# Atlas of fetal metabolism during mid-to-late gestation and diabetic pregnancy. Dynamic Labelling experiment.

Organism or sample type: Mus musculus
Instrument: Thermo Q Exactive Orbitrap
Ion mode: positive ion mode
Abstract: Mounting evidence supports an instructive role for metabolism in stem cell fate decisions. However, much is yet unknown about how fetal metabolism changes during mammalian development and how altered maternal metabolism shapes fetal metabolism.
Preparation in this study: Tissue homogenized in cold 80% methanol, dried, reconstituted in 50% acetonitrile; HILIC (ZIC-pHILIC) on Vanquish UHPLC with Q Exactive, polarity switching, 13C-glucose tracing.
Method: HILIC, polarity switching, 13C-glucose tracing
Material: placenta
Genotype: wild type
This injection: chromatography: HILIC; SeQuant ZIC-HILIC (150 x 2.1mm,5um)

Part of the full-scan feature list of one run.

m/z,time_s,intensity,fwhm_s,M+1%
109.076,501,9.1e4,9,-
214.014,501,6.7e4,25,-
560.078,501,5.9e4,19,-
148.071,501,5.8e4,16,-
378.069,501,5.2e4,22,-
270.100,501,3.8e4,16,-
428.176,501,3.1e4,16,-
134.081,501,3.1e4,16,-
186.123,501,3.1e4,111,-
549.079,501,2.9e4,13,-
304.099,501,2.6e4,16,-
450.157,501,2.5e4,16,-
420.162,501,2.0e4,19,-
593.087,501,1.9e4,19,-
324.045,501,1.8e4,25,-
276.166,501,1.7e4,25,-
139.112,501,1.3e4,71,-
175.082,504,7.0e4,16,-
264.039,504,5.2e4,22,-
176.066,504,4.7e4,23,-
172.072,504,4.0e4,16,-
360.060,504,2.9e4,19,-
245.061,504,2.7e4,19,-
308.063,504,2.7e4,20,-
431.072,504,2.1e4,20,-
279.158,504,1.7e4,29,-
141.091,504,1.1e4,45,-
325.042,507,1.0e5,23,14
292.102,507,9.1e4,26,-
88.076,507,8.3e4,101,-
97.029,507,7.2e4,13,-
450.017,507,7.0e4,23,-
527.157,507,7.0e4,26,29
144.982,507,5.7e4,376,-
282.118,507,5.3e4,19,-
284.052,507,2.8e4,26,-
182.057,507,2.6e4,16,-
213.015,507,2.2e4,16,-
188.055,507,1.5e4,19,-
143.106,507,1.1e4,23,-
543.130,507,1.1e4,39,-
111.044,507,9.7e3,49,-
195.122,507,8.7e3,13,-
137.096,507,8.5e3,43,-
195.042,510,9.5e4,29,-
100.022,510,9.2e4,32,-
639.071,510,8.9e4,13,13
234.024,510,6.6e4,20,-
395.108,510,5.8e4,13,-
148.023,510,5.4e4,29,-
148.033,510,5.3e4,25,-
136.048,510,4.8e4,20,-
180.087,510,4.4e4,23,-
445.060,510,3.1e4,13,-
140.011,510,2.9e4,38,-
260.052,510,2.8e4,20,-
700.148,510,2.8e4,13,-
450.127,510,2.8e4,29,-
296.063,510,2.7e4,23,-
255.064,510,2.3e4,20,-
506.013,510,2.3e4,20,-
661.053,510,2.0e4,13,-
105.001,510,1.5e4,19,-
212.060,510,1.4e4,30,-
212.127,510,1.4e4,36,-
249.998,510,1.3e4,13,-
237.996,510,1.3e4,13,-
187.107,510,1.2e4,39,-
523.204,510,1.2e4,39,-
222.112,510,8.6e3,43,-
405.008,514,9.3e4,16,-
213.040,514,5.2e4,20,-
195.016,514,5.0e4,20,-
126.055,514,4.4e4,26,-
841.104,514,3.8e4,13,-
732.459,514,2.6e4,33,-
112.116,514,2.6e4,49,-
732.377,514,2.5e4,20,-
422.035,514,2.3e4,16,-
798.681,514,1.9e4,20,-
187.018,514,1.6e4,20,-
249.063,514,1.5e4,23,-
770.277,514,1.5e4,23,-
426.990,514,1.4e4,13,-
124.039,514,1.4e4,72,-
160.060,514,1.4e4,29,-
625.114,514,1.4e4,13,-
470.142,514,1.2e4,16,-
646.043,514,1.2e4,13,-
142.050,514,1.1e4,16,-
259.092,514,1.1e4,17,-
157.097,514,1.1e4,43,-
226.107,514,8.1e3,149,-
151.086,514,7.6e3,26,-
140.070,514,7.4e3,39,-
101.060,514,7.0e3,39,-
153.127,514,6.9e3,39,-
239.031,517,7.9e4,20,-
748.296,517,7.3e4,20,38
123.044,517,4.9e4,13,-
798.956,517,4.1e4,16,-
142.086,517,3.7e4,55,-
145.133,517,3.0e4,16,-
637.135,517,2.3e4,13,-
257.042,517,2.2e4,17,-
652.050,517,2.1e4,13,-
274.091,517,2.0e4,26,-
96.045,517,1.7e4,23,-
206.066,517,1.2e4,20,-
976.167,517,1.2e4,16,-
236.095,517,1.1e4,23,-
108.045,517,1.1e4,23,-
357.054,517,1.0e4,20,-
247.047,517,9.5e3,20,-
190.050,517,9.1e3,36,-
212.105,520,7.2e4,43,-
561.196,520,5.6e4,20,16
639.122,520,5.1e4,26,-
272.087,520,4.8e4,23,-
278.086,520,4.2e4,23,-
242.078,520,3.8e4,20,-
771.088,520,2.7e4,13,-
262.150,520,2.1e4,26,-
296.097,520,1.9e4,20,-
438.207,520,1.9e4,23,-
292.113,520,1.9e4,17,-
145.061,520,1.7e4,32,-
314.084,520,1.5e4,17,-
442.184,520,1.4e4,17,-
336.047,520,1.4e4,13,-
173.055,520,1.3e4,13,-
153.066,520,1.0e4,26,-
128.107,520,7.9e3,46,-
108.081,520,6.7e3,46,-
569.054,523,9.7e4,13,-
279.685,523,4.7e4,17,-
187.071,523,4.6e4,20,-
212.081,523,3.6e4,36,-
546.027,523,3.4e4,13,-
710.073,523,2.6e4,13,-
422.223,523,2.3e4,17,-
228.061,523,1.1e4,17,-
519.175,523,9.5e3,26,-
338.144,523,9.1e3,33,-
117.102,523,8.9e3,30,-
196.081,523,7.0e3,36,-
191.139,523,6.6e3,30,-
890.125,527,9.2e4,13,-
212.086,527,8.8e4,43,-
315.185,527,7.2e4,20,-
273.144,527,6.1e4,20,-
234.144,527,3.8e4,13,-
297.174,527,2.9e4,20,-
275.170,527,2.8e4,23,-
189.123,527,2.7e4,20,-
142.020,527,2.6e4,16,-
756.171,527,1.6e4,13,-
289.161,527,1.6e4,13,-
225.123,527,1.1e4,30,-
439.210,527,1.0e4,13,-
746.211,527,7.5e3,20,-
245.076,527,6.9e3,17,-
343.011,530,7.8e4,23,-
204.134,530,7.5e4,13,-
232.140,530,7.5e4,16,-
137.046,530,7.4e4,23,-
466.019,530,6.0e4,20,-
268.102,530,4.9e4,23,-
522.202,530,4.8e4,46,-
349.053,530,4.0e4,23,-
730.236,530,3.5e4,20,26
490.072,530,3.2e4,20,-
277.139,530,2.9e4,20,-
520.252,530,2.9e4,16,-
469.104,530,2.3e4,20,-
74.097,530,2.1e4,23,-
143.023,530,1.6e4,20,-
347.167,530,1.4e4,17,-
364.993,530,1.2e4,16,-
488.001,530,1.2e4,23,-
142.019,530,1.2e4,23,-
405.198,530,9.4e3,33,-
891.554,530,9.4e3,23,-
249.144,530,7.1e3,20,-
243.097,530,6.9e3,20,-
271.143,530,6.6e3,13,-
706.101,533,6.0e4,16,-
646.194,533,5.6e4,23,26
217.081,533,4.6e4,23,-
587.064,533,3.1e4,16,-
144.102,533,2.9e4,89,-
847.119,533,2.9e4,13,-
730.046,533,2.5e4,16,-
476.092,533,2.0e4,16,-
179.982,533,1.9e4,26,-
728.083,533,1.8e4,13,-
787.212,533,1.7e4,13,-
423.181,533,1.6e4,49,-
559.156,533,1.6e4,30,-
335.134,533,1.3e4,16,-
487.164,533,1.3e4,55,-
708.253,533,1.2e4,42,-
526.125,533,9.1e3,13,-
241.985,533,8.2e3,23,-
565.082,537,9.9e4,16,-
220.003,537,8.1e4,30,-
212.105,537,8.0e4,23,-
233.149,537,5.7e4,20,-
446.045,537,5.2e4,23,-
221.076,537,5.0e4,23,-
589.027,537,4.5e4,16,-
219.134,537,4.1e4,16,-
142.032,537,3.1e4,20,-
212.108,537,2.9e4,26,-
290.145,537,1.9e4,16,-
112.116,537,1.9e4,155,-
142.031,537,1.8e4,26,-
244.092,537,1.8e4,23,-
317.217,537,1.5e4,13,-
205.035,537,1.5e4,26,-
319.160,537,1.4e4,23,-
213.123,537,1.3e4,46,-
212.114,537,1.2e4,23,-
369.007,537,1.1e4,20,-
397.147,537,1.1e4,13,-
290.134,537,7.3e3,20,-
143.081,537,6.6e3,26,-
166.107,537,5.7e3,30,-
120.966,540,7.6e4,33,-
545.985,540,4.4e4,16,-
422.977,540,3.5e4,16,-
247.139,540,3.2e4,16,-
198.076,540,1.5e4,20,-
259.128,540,1.2e4,16,-
293.145,540,1.2e4,13,-
277.152,540,1.2e4,16,-
304.161,540,1.2e4,33,-
271.105,540,1.1e4,23,-
161.128,540,9.6e3,20,-
84.081,540,9.3e3,29,-
290.071,540,8.4e3,26,-
335.073,543,7.7e4,23,13
351.186,543,7.3e4,20,13
152.070,543,5.7e4,23,-
110.060,543,4.8e4,26,-
304.078,543,4.4e4,23,-
327.008,543,2.6e4,26,-
248.087,543,2.5e4,23,-
223.074,543,2.3e4,13,-
444.959,543,2.3e4,16,-
286.068,543,1.4e4,16,-
357.054,543,1.3e4,16,-
543.074,543,1.3e4,16,-
298.136,543,1.2e4,13,-
305.108,543,7.9e3,16,-
260.196,546,8.0e4,17,14
185.990,546,3.4e4,33,-
402.055,546,3.1e4,20,-
299.969,546,3.0e4,20,-
321.951,546,1.7e4,23,-
424.037,546,1.2e4,17,-
176.961,550,4.2e4,63,-
256.927,550,2.4e4,16,-
401.917,550,2.3e4,17,-
588.085,550,2.3e4,13,-
283.966,550,1.2e4,16,-
204.061,550,1.1e4,16,-
878.851,550,9.7e3,20,-
282.100,550,8.0e3,17,-
198.943,550,7.1e3,23,-
112.051,553,1.0e5,23,-
447.066,553,9.9e4,20,13
106.111,553,8.7e4,16,-
562.153,553,7.4e4,20,21
104.113,553,6.3e4,16,-
346.040,553,4.2e4,20,-
104.120,553,4.1e4,13,-
799.137,553,2.6e4,42,-
148.097,553,2.5e4,23,-
784.155,553,2.0e4,20,-
482.197,553,2.0e4,16,-
298.992,553,1.3e4,16,-
305.000,553,1.3e4,13,-
203.113,553,1.2e4,16,-
380.857,553,1.1e4,13,-
766.145,553,1.0e4,16,-
158.056,553,9.7e3,13,-
101.071,553,7.8e3,89,-
99.044,553,7.4e3,26,-
300.891,553,6.0e3,13,-
104.101,556,6.8e4,13,-
631.148,556,6.3e4,20,25
313.029,556,6.0e4,23,-
104.095,556,2.9e4,20,-
271.068,556,2.2e4,23,-
112.108,556,1.9e4,56,-
389.131,556,1.8e4,16,-
432.065,556,1.2e4,13,-
584.135,556,1.2e4,13,-
329.004,556,1.0e4,42,-
638.705,556,1.0e4,26,-
182.084,556,9.9e3,16,-
148.114,556,9.4e3,26,-
91.055,560,2.3e4,274,-
671.001,560,2.2e4,19,-
285.120,560,2.2e4,32,-
512.110,560,1.8e4,16,-
316.032,560,1.4e4,23,-
348.139,560,1.3e4,16,-
360.139,560,1.2e4,19,-
437.133,560,1.0e4,13,-
426.160,560,8.2e3,33,-
471.217,560,7.3e3,16,-
649.020,563,6.4e4,23,-
217.129,563,2.4e4,16,-
290.086,563,1.5e4,23,-
173.140,563,1.2e4,19,-
441.144,563,1.2e4,13,-
287.063,563,1.1e4,19,-
292.102,563,1.1e4,16,-
191.010,563,1.1e4,16,-
638.328,563,1.0e4,26,-
729.516,563,9.2e3,19,-
685.965,563,9.1e3,46,-
342.188,563,7.5e3,13,-
273.036,566,5.4e4,26,-
237.015,566,5.3e4,19,-
315.185,566,4.9e4,19,-
265.111,566,4.2e4,23,-
273.143,566,3.2e4,16,-
227.115,566,2.7e4,13,-
520.252,566,2.6e4,19,-
297.175,566,2.2e4,16,-
139.039,566,2.1e4,19,-
708.079,566,1.7e4,26,-
444.269,566,1.5e4,16,-
455.089,566,1.4e4,16,-
316.132,566,1.3e4,16,-
331.147,566,1.2e4,16,-
810.869,566,9.8e3,36,-
111.044,566,9.4e3,60,-
371.023,566,8.8e3,69,-
879.148,566,7.3e3,26,-
799.045,569,4.3e4,26,-
191.066,569,4.1e4,23,-
567.968,569,2.9e4,23,-
567.061,569,2.9e4,19,-
198.027,569,2.6e4,19,-
122.071,569,2.5e4,23,-
303.047,569,2.0e4,26,-
667.227,569,2.0e4,29,-
545.957,569,1.9e4,19,-
705.794,569,1.8e4,29,-
292.981,569,1.7e4,19,-
356.248,569,1.7e4,13,-
546.027,569,1.1e4,16,-
136.056,569,1.1e4,16,-
215.102,569,1.0e4,85,-
144.048,569,9.7e3,16,-
121.966,569,9.6e3,349,-
742.961,569,8.0e3,65,-
302.063,569,8.0e3,16,-
97.025,569,7.6e3,13,-
212.105,572,7.3e4,26,-
100.076,572,6.7e4,314,-
97.029,572,5.1e4,16,-
684.253,572,4.9e4,26,27
205.118,572,4.9e4,16,-
912.003,572,4.8e4,16,-
798.773,572,4.8e4,26,-
798.954,572,4.2e4,26,-
689.209,572,3.7e4,32,30
732.209,572,2.9e4,16,144
551.965,572,2.8e4,26,-
274.971,572,2.5e4,19,-
809.009,572,2.2e4,16,-
189.134,572,2.1e4,26,-
346.124,572,1.8e4,16,-
618.573,572,1.8e4,23,-
878.650,572,1.6e4,36,-
307.032,572,1.6e4,19,-
878.948,572,1.5e4,36,-
799.319,572,1.4e4,20,-
212.075,572,1.4e4,40,-
589.950,572,1.2e4,26,-
681.067,572,1.2e4,26,-
719.088,572,1.2e4,16,-
649.217,572,1.1e4,23,-
84.081,572,9.0e3,73,-
408.106,572,8.1e3,13,-
226.055,572,8.1e3,16,-
528.105,572,7.8e3,13,-
113.060,572,7.3e3,57,-
120.081,572,6.9e3,63,-
163.075,572,6.7e3,33,-
589.043,576,9.0e4,23,17
117.102,576,5.3e4,16,-
798.863,576,4.0e4,23,-
732.376,576,3.9e4,29,-
177.050,576,3.6e4,16,-
